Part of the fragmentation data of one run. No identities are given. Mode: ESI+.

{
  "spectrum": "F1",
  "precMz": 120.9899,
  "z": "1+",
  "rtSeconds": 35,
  "peaks": [[58.954, 105], [60.949, 24], [60.985, 999], [61.010, 62], [63.997, 32], [67.027, 104], [75.954, 86], [86.958, 23]]
}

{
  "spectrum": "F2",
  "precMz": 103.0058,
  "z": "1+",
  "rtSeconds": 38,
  "peaks": [[55.933, 195], [57.059, 78], [58.063, 413], [60.081, 92], [60.985, 999], [63.998, 29], [72.937, 32], [74.920, 202]]
}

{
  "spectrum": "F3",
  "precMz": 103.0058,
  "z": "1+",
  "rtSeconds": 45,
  "peaks": [[51.023, 138], [58.065, 999], [59.927, 20], [60.987, 858], [61.985, 91], [62.988, 121], [74.918, 36], [75.930, 98], [100.937, 30]]
}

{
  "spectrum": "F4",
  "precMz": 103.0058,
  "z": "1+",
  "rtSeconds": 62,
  "peaks": [[51.021, 88], [55.935, 431], [58.065, 999], [59.071, 333], [60.986, 903], [62.011, 29], [63.996, 188], [74.922, 655], [74.977, 56], [77.012, 122], [88.922, 76]]
}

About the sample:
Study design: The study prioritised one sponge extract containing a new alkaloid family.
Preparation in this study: Ethanol extracts partitioned with n-BuOH, analysed by UPLC-QTOF-MS/MS (Agilent 6545); pure compounds run as authentic standards.
This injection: run type: standard; method: UPLC-QTOF MS/MS, Agilent 6545
Title: Marine Specimens Lab
